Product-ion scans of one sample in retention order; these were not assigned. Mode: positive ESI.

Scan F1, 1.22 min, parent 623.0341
+++, above 25% of base peak: m/z 289.940 393.969 413.982 455.997 475.988 477.991 540.006 541.007 558.009 623.031

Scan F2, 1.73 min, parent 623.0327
+++, above 25% of base peak: m/z 475.996 540.004 623.034
++, 5-25%: m/z 558.011

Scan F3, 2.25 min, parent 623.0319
+++, above 25% of base peak: m/z 331.953 351.962 393.966 415.983 475.999 540.003 558.015

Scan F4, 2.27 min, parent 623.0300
+++, above 25% of base peak: m/z 289.941 477.993 540.007 541.019 558.017 623.031
++, 5-25%: m/z 478.987

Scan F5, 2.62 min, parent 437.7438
+++, above 25% of base peak: m/z 70.060 127.083 129.099 155.080 186.122 244.130 283.177 380.230
++, 5-25%: m/z 98.056 147.075

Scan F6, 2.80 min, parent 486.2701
+++, above 25% of base peak: m/z 70.060 98.055 126.051 127.083 155.079 186.121 244.129 283.176 380.229
++, 5-25%: m/z 195.112

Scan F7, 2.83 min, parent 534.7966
+++, above 25% of base peak: m/z 70.059 126.051 127.083 155.079 195.110 244.127 252.134 283.177 380.230
++, 5-25%: m/z 312.181

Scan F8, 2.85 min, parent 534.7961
+++, above 25% of base peak: m/z 70.060 126.050 127.083 155.079 195.110 244.127 283.178 380.231
++, 5-25%: m/z 98.056 252.133

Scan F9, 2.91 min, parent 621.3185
+++, above 25% of base peak: m/z 297.119 331.954 351.960 393.970 478.006 540.006 558.024

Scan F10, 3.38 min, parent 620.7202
+++, above 25% of base peak: m/z 331.950 408.228 475.995 539.998

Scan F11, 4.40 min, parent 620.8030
+++, above 25% of base peak: m/z 393.973 477.992 540.005 558.013

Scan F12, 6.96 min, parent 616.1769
+++, above 25% of base peak: m/z 557.166 558.171 616.175
++, 5-25%: m/z 559.177 614.183
+, below 5%: m/z 195.095 253.105 267.112 269.131 277.148

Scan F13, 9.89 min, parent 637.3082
+++, above 25% of base peak: m/z 337.023 393.087 525.185 581.243 582.248
++, 5-25%: m/z 239.046 338.034 469.124 526.184 637.302

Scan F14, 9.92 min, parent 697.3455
+++, above 25% of base peak: m/z 581.242 659.288
++, 5-25%: m/z 123.039 184.070 337.026 393.087 525.178 582.258 637.302 660.292

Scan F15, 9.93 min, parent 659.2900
+++, above 25% of base peak: m/z 659.287
++, 5-25%: m/z 121.057 123.039 137.055 195.100 209.077 255.121 267.118 279.114 341.153

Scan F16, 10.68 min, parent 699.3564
+++, above 25% of base peak: m/z 184.071
++, 5-25%: m/z 123.039 137.054 179.099 185.070 197.080 223.094 253.104 267.120 309.167

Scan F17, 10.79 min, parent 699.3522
+++, above 25% of base peak: m/z 184.071
++, 5-25%: m/z 123.038 137.052 181.083 193.082 197.077 223.095 237.108 255.121 399.202

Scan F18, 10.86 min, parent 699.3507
+++, above 25% of base peak: m/z 123.039 184.071
++, 5-25%: m/z 137.056 181.079 195.096 209.076 237.108 255.121 311.144 397.186

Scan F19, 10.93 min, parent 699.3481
+++, above 25% of base peak: m/z 123.037 184.070
++, 5-25%: m/z 121.060 137.055 165.047 193.082 195.098 209.076 211.094 237.107

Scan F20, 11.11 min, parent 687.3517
+++, above 25% of base peak: m/z 643.293 644.297
++, 5-25%: m/z 123.038 137.054 197.076 223.093 255.117 329.157 341.156 645.301

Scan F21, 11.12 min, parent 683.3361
+++, above 25% of base peak: m/z 643.294 644.297
++, 5-25%: m/z 279.117 509.187 645.299
+, below 5%: m/z 123.039 453.122 510.194

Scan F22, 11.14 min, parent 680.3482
+++, above 25% of base peak: m/z 509.187 643.293
++, 5-25%: m/z 223.052 271.205 279.114 453.124 510.191 565.250 621.313 644.296

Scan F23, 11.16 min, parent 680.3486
+++, above 25% of base peak: m/z 643.293
++, 5-25%: m/z 123.038 137.054 209.078 223.051 279.113 335.183 453.121 509.184 644.299

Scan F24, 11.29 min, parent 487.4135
+++, above 25% of base peak: m/z 487.412
++, 5-25%: m/z 123.039 197.078 209.079 485.399
+, below 5%: m/z 165.048 165.084 193.081 211.094 267.121

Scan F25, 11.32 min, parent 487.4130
+++, above 25% of base peak: m/z 487.414
++, 5-25%: m/z 109.096 121.058 123.037 181.086 485.400
+, below 5%: m/z 138.064 209.079 223.095 255.122

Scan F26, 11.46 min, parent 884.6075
+++, above 25% of base peak: m/z 884.607
++, 5-25%: m/z 123.036
+, below 5%: m/z 137.055 184.072 193.083 197.079 237.109 249.111 263.124 723.555

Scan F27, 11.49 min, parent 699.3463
+++, above 25% of base peak: m/z 123.039 184.071
++, 5-25%: m/z 137.053 181.082 197.077 209.077 237.111 255.117 267.119 381.195

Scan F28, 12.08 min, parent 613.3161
+++, above 25% of base peak: m/z 123.038 137.054 181.082
++, 5-25%: m/z 121.059 183.062 195.098 209.077 223.095 255.120 313.163

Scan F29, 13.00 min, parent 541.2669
+++, above 25% of base peak: m/z 264.268
++, 5-25%: m/z 123.038 137.054 181.082 195.096 209.079 237.109 252.271 265.272 282.279

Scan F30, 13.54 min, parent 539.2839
+++, above 25% of base peak: m/z 282.280 283.285
++, 5-25%: m/z 123.038 137.055 181.083 207.096 237.110 279.123 281.295 299.308

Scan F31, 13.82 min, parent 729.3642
+++, above 25% of base peak: m/z 123.037 181.081 685.435 686.441
++, 5-25%: m/z 137.055 237.109 253.104 255.120 329.158 369.199

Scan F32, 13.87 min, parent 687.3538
+++, above 25% of base peak: m/z 123.038 255.121 329.160 685.438
++, 5-25%: m/z 137.055 165.050 181.081 183.063 253.139 311.148

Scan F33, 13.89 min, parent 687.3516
+++, above 25% of base peak: m/z 123.038 255.121 329.156 685.436
++, 5-25%: m/z 137.055 181.082 195.098 209.078 237.108 385.181

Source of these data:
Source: Homo sapiens
Instrument: maXis
Material: sputum
Clinical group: cystic fibrosis
Extract: ethyl acetate and methanol
Method: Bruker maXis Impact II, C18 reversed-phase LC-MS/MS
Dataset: Longitudinal CF Sputum Samples
